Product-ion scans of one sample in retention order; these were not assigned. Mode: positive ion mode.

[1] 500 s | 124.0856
82.0489 1
83.0592 7
84.0434 2
92.9496 1
102.9500 2
115.9617 2
124.0870 100

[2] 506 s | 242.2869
175.1228 4
184.8860 7
197.1152 5
200.0939 4
203.9948 4
227.2304 5
228.1766 3
242.2867 100

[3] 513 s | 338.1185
114.0660 59
123.1031 63
157.0436 56
167.1423 39
169.0352 66
173.0987 63
184.1673 68
184.8929 56
237.0214 100
282.1216 44
321.3158 54

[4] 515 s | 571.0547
80.9501 8
101.0964 9
107.9661 14
184.8891 16
191.8974 8
250.1125 8
252.2731 11
300.2864 8
324.7928 12
330.2561 11
417.2848 9
521.5044 11
568.5744 13
571.0516 100

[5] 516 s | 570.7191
82.9493 6
159.9653 7
190.9034 8
228.8190 7
283.2583 6
286.8196 5
296.3295 5
353.7941 5
370.7902 5
400.7393 5
532.3551 7
568.5667 19
569.0199 5
570.7201 100

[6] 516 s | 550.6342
153.1283 3
158.9721 3
184.8848 6
282.2783 4
296.2594 5
298.3513 10
335.9018 3
384.7288 4
402.7551 4
414.8842 3
432.0610 4
442.6760 4
548.3909 5
550.6306 100

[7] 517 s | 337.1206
82.9439 100
97.1002 54
133.9722 66
212.0900 57
234.0771 46
242.8470 49
268.9574 46
291.1714 57
300.8039 46
302.8144 69
335.1807 54

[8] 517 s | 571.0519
82.9450 7
226.9528 7
267.1771 5
282.2962 8
285.8156 6
291.2249 5
342.7817 8
400.7476 5
445.1657 9
532.3630 5
550.5524 9
568.5607 10
569.4794 5
571.0514 100

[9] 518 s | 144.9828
121.9662 100
131.9632 14
144.9834 19

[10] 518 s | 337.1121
83.0865 92
85.1001 64
151.1538 86
170.0533 64
172.0867 72
182.8856 100
200.9896 50
205.8913 61
211.2291 64
214.8784 75
242.8391 53
302.8020 78
303.3074 47
307.8665 61

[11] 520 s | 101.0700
98.0046 6
99.0069 6
101.0716 100

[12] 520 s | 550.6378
87.0443 3
208.9166 2
226.9617 3
234.1909 3
291.2130 2
298.3418 13
299.3550 5
313.2910 4
341.3085 3
347.7421 3
384.7469 2
468.7695 3
480.7471 3
550.6328 100

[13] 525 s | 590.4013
101.0796 10
184.8900 14
226.9539 10
252.8803 13
282.2792 11
310.3106 13
352.8000 22
384.7416 12
424.7049 9
524.0309 10
576.5717 13
587.5498 100
588.5461 45
590.4061 73

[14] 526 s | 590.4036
80.9501 8
117.0950 9
137.1036 7
157.1078 7
310.3160 10
366.2789 8
428.8265 14
483.3591 7
536.7446 9
587.4630 11
587.5474 100
588.5519 87
588.8847 7
590.3986 91

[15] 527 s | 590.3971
81.0321 4
184.8890 6
186.1273 10
311.3088 5
320.8689 5
343.1629 6
354.8196 7
540.0081 5
576.5650 7
587.3406 5
587.5503 100
588.4037 6
588.5555 53
590.4007 78

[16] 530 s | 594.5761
184.8920 14
226.9570 18
236.2360 17
252.2649 14
258.8926 25
264.2706 85
265.2735 24
282.2778 20
284.8139 15
330.3527 14
505.6813 14
576.5729 100
577.5845 16
591.0725 13

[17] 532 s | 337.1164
129.9873 90
151.0072 77
169.0357 100
247.1326 61
249.1429 58
283.0476 58
335.1750 100

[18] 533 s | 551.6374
173.1344 7
184.8896 18
216.9280 28
297.2583 8
298.3439 26
299.3492 23
316.2819 14
369.7972 7
382.8137 7
385.7472 10
413.0193 9
548.5765 11
548.6050 10
551.6334 100

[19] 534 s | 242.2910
85.1030 41
99.1124 40
184.8694 36
184.8906 100
193.8748 23
198.0313 21
210.8812 21

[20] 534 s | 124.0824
82.9358 35
83.0588 100
109.9494 52
115.9649 62
116.9703 62

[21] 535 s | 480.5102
143.0045 5
151.1161 11
181.0303 6
184.1327 7
184.8889 13
208.9176 7
216.9200 6
256.2680 13
342.7786 5
353.8492 6
367.2189 5
411.7627 5
478.2815 7
480.5153 100

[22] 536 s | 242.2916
85.1002 100
90.9781 23
107.9701 37
184.8911 27
203.1586 29
233.9036 26

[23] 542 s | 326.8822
90.9760 100
97.0628 8
125.0238 8
137.0581 9
158.9601 23
184.8894 11
189.0152 7
219.9012 8
230.8646 9
243.8846 12
252.1325 10
257.0136 8
261.9034 19
325.1824 11

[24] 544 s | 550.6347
107.9642 3
118.0938 2
139.0743 2
158.9662 3
216.9284 2
284.8242 3
298.3481 6
339.0674 2
507.9079 2
535.5527 2
547.3782 3
548.3105 2
548.3824 3
550.6293 100

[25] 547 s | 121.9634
94.0666 17
109.5155 29
121.9645 100

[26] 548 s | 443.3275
80.9497 8
90.9765 13
106.0641 6
107.9658 10
130.0409 9
156.9896 6
185.8849 6
218.9436 10
302.8547 9
326.8358 8
337.1697 9
399.2729 7
400.9882 19
443.3316 100

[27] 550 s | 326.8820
90.9754 100
158.9631 72
184.8897 12
190.8988 6
206.9159 6
214.8812 5
231.0234 6
232.8718 6
233.9041 9
243.8906 11
256.8941 7
261.0722 6
279.9052 24
281.9703 7

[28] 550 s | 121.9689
81.0709 17
82.0623 11
121.9669 100

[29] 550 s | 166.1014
80.9465 11
83.0582 21
84.0660 9
107.0616 7
124.0562 6
124.0871 100
125.0708 5
148.0905 15
166.1003 77

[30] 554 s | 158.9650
90.9766 100
108.9906 6
117.9606 13
130.0616 6
140.0728 6

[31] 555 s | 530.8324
80.9483 15
90.9760 17
158.9631 13
184.8907 10
190.9008 13
191.9063 8
226.9529 100
286.2853 7
287.1674 6
297.0769 6
302.9013 8
349.2716 9
362.9276 17
364.9326 6

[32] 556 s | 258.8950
90.9768 100
146.0959 6
163.1063 7
184.8868 5
190.8992 15
191.8785 6
240.2659 5

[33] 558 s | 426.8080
90.9767 100
118.9753 9
158.9668 7
184.8906 18
190.9016 17
208.9171 10
226.9217 6
226.9551 11
242.8457 13
258.8908 14
264.9891 5
279.2821 6
381.3858 7
425.2151 6

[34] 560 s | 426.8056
90.9768 100
140.0697 13
158.9641 13
184.8924 18
190.9043 27
190.9711 14
216.9223 15
226.9498 14
233.0046 12
242.2884 18
242.8475 20
258.8895 17
409.3926 13
425.2754 29

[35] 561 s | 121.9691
120.9649 31
121.9646 100
122.0690 8
122.0920 24

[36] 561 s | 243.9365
90.9774 17
107.9666 11
148.0876 8
175.9524 6
184.8907 12
203.1607 6
204.1206 8
242.2838 100

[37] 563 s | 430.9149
90.9756 23
158.9660 16
212.9828 7
226.9124 8
226.9517 100
242.8473 7
269.1166 7
282.8280 6
293.9250 6
346.7825 6
377.2403 7
384.8758 6
429.2747 11
429.3170 13

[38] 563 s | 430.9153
80.9469 7
90.9757 42
92.9799 8
158.9318 6
158.9673 20
168.0383 8
184.8866 9
226.9513 100
261.0698 6
362.9247 10
388.7806 8
389.0277 7
429.2709 18
429.3220 13

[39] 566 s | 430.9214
82.9424 5
90.9766 33
97.0635 6
149.0200 7
158.9635 15
164.9995 5
169.0328 6
203.0519 6
226.9527 100
247.2059 6
252.8780 5
294.8656 7
428.3310 9
429.2945 12

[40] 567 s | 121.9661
120.9868 11
121.0392 9
121.9666 100
122.0717 41

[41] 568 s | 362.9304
90.9770 45
108.9858 13
129.9852 6
133.9825 7
158.9661 14
159.9667 5
182.8997 7
193.1201 6
226.9519 100
227.1251 5
265.1953 5
305.2443 5
361.1530 13
361.2302 6

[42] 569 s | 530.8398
80.9435 4
90.9770 10
158.9648 15
190.9013 6
194.0327 5
200.9590 6
226.8528 5
226.9536 100
227.9558 4
295.8990 5
328.9048 7
344.7896 5
362.9301 7
528.4518 5

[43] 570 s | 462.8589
90.9761 72
97.0293 7
135.0021 7
158.9632 90
169.0282 7
203.0679 10
208.9023 7
226.9502 100
227.9543 15
233.0322 9
291.0504 11
294.9398 10
352.8159 11
461.3323 9

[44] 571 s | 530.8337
90.9772 23
132.9911 5
158.9637 35
162.9081 5
185.8861 6
197.9732 6
226.9533 100
242.2755 6
320.7978 7
362.9355 13
418.1341 7
466.0281 6
485.9315 5
491.0209 7

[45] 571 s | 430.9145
90.9765 33
158.9621 6
158.9809 7
159.0008 5
184.8876 7
205.1111 5
226.9015 5
226.9219 10
226.9515 100
227.9546 6
228.9641 5
295.8926 9
429.2496 9
429.3050 13

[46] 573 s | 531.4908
90.9772 28
129.9783 6
135.0043 8
158.9642 39
170.0350 5
184.8883 5
226.9525 100
326.8901 6
359.1788 5
362.9250 6
452.7089 6
482.5188 7
529.3727 6
531.4830 41

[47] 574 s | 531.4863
90.9788 18
142.9409 3
158.9605 21
184.8885 4
200.9532 6
216.9231 3
226.9521 100
283.1955 4
324.8948 3
362.9299 5
384.0034 4
395.1401 4
529.3465 3
531.4871 78

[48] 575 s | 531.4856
90.9769 8
158.9633 14
190.9093 2
226.9521 86
227.2133 2
227.9521 3
328.8922 2
350.8059 3
362.9318 7
364.9175 4
366.9933 2
439.1559 2
463.7567 3
531.4847 100

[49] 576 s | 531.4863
80.9475 2
90.9757 9
158.9627 6
162.0586 2
197.0386 2
226.9525 43
228.9517 3
294.9390 2
326.8774 2
362.9325 2
451.0111 2
462.1394 2
528.9677 2
531.4878 100

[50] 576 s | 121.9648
98.9491 10
121.9647 100

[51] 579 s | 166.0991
107.0609 5
108.9090 4
109.0807 13
124.0872 89
124.1278 8
138.1061 4
148.0868 17
151.0086 6
166.0974 100

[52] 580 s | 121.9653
79.0496 14
121.9645 100

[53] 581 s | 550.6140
90.9755 21
158.9651 25
209.0761 14
216.9241 32
218.9235 14
241.9789 14
248.9878 20
296.7971 16
298.3472 100
400.9924 14
412.9162 17
473.2650 15
547.3825 28
548.3661 16

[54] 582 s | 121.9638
80.9386 4
121.9656 100

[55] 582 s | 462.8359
90.9758 61
124.8336 9
140.9964 6
148.9366 9
158.9636 73
159.9648 7
226.9537 100
227.9591 6
259.9532 6
276.9709 7
326.8724 9
392.9237 6
440.3395 7
461.3157 6

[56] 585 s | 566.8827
90.9786 16
158.9655 64
226.9176 9
226.9493 100
233.9258 13
281.2963 12
294.9397 12
310.3104 15
362.9298 56
364.9361 9
430.9165 16
432.9693 10
564.6182 14
565.3344 11

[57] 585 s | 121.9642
120.6260 7
121.9648 100
122.0954 14

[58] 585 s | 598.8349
81.0301 11
90.9734 19
128.9952 10
158.9639 22
195.9645 12
226.9513 100
240.9717 14
294.9327 21
312.3350 10
336.9888 12
362.9269 28
430.9123 13
578.5825 13
596.5953 35

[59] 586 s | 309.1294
90.9766 9
107.9629 15
140.9734 5
173.0667 7
176.0318 7
213.9810 5
251.0085 6
266.2855 5
307.1783 8
309.1308 100

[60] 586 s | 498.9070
90.9757 55
107.9676 9
158.9641 73
200.9522 9
212.0731 9
226.9518 100
248.0841 9
251.0282 12
252.8783 17
330.2012 8
362.9343 31
430.8954 12
497.0077 14
497.3667 14

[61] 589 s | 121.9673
121.0751 10
121.9664 100
122.0737 18
122.0993 21

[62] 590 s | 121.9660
81.0563 7
121.9659 100

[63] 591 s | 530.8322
90.9775 9
158.9653 21
184.8945 4
200.9480 4
216.1039 6
222.9732 3
226.8476 4
226.9005 4
226.9518 100
227.9545 8
258.0074 4
294.9603 3
318.9955 4
465.2337 4

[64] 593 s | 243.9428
87.1093 8
106.9505 6
107.9681 29
133.9745 5
153.1293 8
158.9523 10
163.1057 11
179.9762 6
184.9766 7
197.9936 7
226.1763 7
242.2846 100

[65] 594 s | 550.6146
107.9651 13
199.0843 13
218.9127 14
226.9516 21
233.0338 14
235.1767 13
276.9514 14
298.3482 100
307.1117 16
335.0156 13
346.1554 14
379.9226 14
412.7673 14
480.1184 13

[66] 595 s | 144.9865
121.9343 1
121.9661 100
122.9653 3
123.9655 3
131.9619 12
144.9835 24

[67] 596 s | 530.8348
90.9790 14
136.1588 4
156.9850 4
158.9663 28
226.9517 100
245.8077 5
268.9748 3
278.9195 4
304.1147 3
339.1484 3
463.1927 5
465.0209 3
490.4705 4
490.9720 5

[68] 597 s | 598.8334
90.9769 18
158.9660 19
200.9549 16
226.9542 100
252.8784 5
256.9646 7
262.8955 5
295.9445 6
297.0882 6
326.9885 5
346.7942 5
362.9232 23
430.9238 9
595.5347 5

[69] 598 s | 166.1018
124.0867 75
125.0859 25
148.0926 12
166.0991 100

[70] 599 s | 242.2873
145.9847 5
158.9706 3
161.9705 4
169.1801 4
172.9834 8
175.9470 4
178.9546 3
198.9940 3
242.2856 100

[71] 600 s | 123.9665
83.0609 31
121.9649 10
123.9634 100

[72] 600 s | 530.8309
90.9767 28
105.0046 7
158.9659 26
190.9082 6
200.9566 6
214.9050 5
226.9044 12
226.9523 100
227.9567 14
256.9882 5
294.9406 11
362.9286 8
412.9312 6
461.0111 8

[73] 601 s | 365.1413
90.9763 90
91.9841 6
158.9123 5
158.9649 100
163.0006 12
184.8892 7
226.9096 11
226.9531 71
227.9516 11
247.0705 8
252.8832 11
294.9350 6
300.1361 6
365.1364 63

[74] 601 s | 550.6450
90.9755 17
158.9664 43
216.9184 16
226.9519 28
259.2085 17
296.3402 17
298.3451 100
299.3531 31
315.0849 16
345.2411 19
351.0714 17
413.7644 18
483.0091 20
485.0179 15

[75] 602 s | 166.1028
81.0422 7
83.0587 9
121.0877 7
123.0804 7
124.0867 100
125.0869 7
126.0914 5
148.0657 11
148.0982 5

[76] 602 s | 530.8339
90.9767 18
135.0528 5
158.9657 41
226.9156 8
226.9520 100
228.9660 6
229.0086 5
256.9632 7
260.9300 4
324.8952 5
327.0003 6
362.9345 6
462.0393 5
527.8639 4

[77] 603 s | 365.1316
90.9759 95
120.9720 6
158.9644 98
159.9685 15
184.8881 13
226.8376 6
226.9514 100
227.9569 13
236.9868 7
299.1377 6
363.0116 6
363.1002 6
363.1830 6
365.1349 83

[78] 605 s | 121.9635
120.9663 7
121.0840 10
121.9662 100
122.0756 15
122.0978 14

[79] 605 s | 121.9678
82.0599 6
121.9664 100

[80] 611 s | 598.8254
90.9764 20
124.0879 4
146.9115 4
158.9632 24
175.1370 4
226.9521 100
294.9099 5
294.9411 17
352.9000 5
362.9307 38
430.9184 9
533.0546 5
537.1948 5
596.3986 4

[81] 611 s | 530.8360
80.9501 5
90.9764 19
91.9770 5
158.9641 34
188.9468 4
206.1469 5
216.9224 5
226.9539 100
227.9566 8
362.9332 7
394.0564 4
436.9399 4
448.9832 4
486.9826 5

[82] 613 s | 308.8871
90.9755 100
107.9679 76
130.0269 48
140.9751 46
149.0490 61
169.0517 50
170.9633 43
175.9635 85
249.1074 43
250.9075 61
262.0945 52
267.1530 48
283.8999 52
307.1667 78

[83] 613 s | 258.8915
87.9782 7
90.9765 100
155.9643 13
159.0914 6
165.0877 7
172.9806 7
189.1029 5
190.0213 8
190.9110 7
190.9620 5
200.1136 10
215.0914 9
257.1473 10

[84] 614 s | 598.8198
90.9775 17
158.9652 35
190.0178 7
195.9726 17
226.9516 100
227.9549 9
258.9654 8
294.9332 7
326.0761 7
336.9396 7
352.8149 7
362.9299 41
430.9203 19
595.3495 7

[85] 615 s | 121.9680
80.9420 4
93.8779 5
121.9670 100

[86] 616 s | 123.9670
82.0668 18
83.0607 64
107.0567 23
123.9645 100

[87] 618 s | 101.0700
100.0766 4
100.1105 11
101.0700 100

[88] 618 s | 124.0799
84.0513 94
95.0510 100
113.8652 86
116.9692 50

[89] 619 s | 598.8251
90.9756 19
158.9653 29
195.9737 10
200.9495 9
214.1399 9
226.9521 100
228.8304 10
311.3144 8
334.9003 8
362.9290 45
474.2701 7
483.9169 7
596.3765 10
596.8954 9

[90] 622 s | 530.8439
90.9434 5
90.9770 25
129.9803 4
158.9642 46
163.0001 7
226.9541 100
228.9527 5
235.9631 6
253.8761 5
326.9856 4
348.9825 5
362.9297 7
417.9825 6
466.9763 4

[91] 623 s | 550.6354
90.9745 2
107.9025 2
158.9610 3
218.9196 2
296.3323 3
298.3471 12
299.3708 2
345.2480 2
357.7694 1
382.9310 1
414.2294 1
502.9258 2
548.9586 3
550.6284 100

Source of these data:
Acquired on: impact
Method: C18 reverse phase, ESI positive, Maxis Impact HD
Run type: blank
Data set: Malawi Legume Study
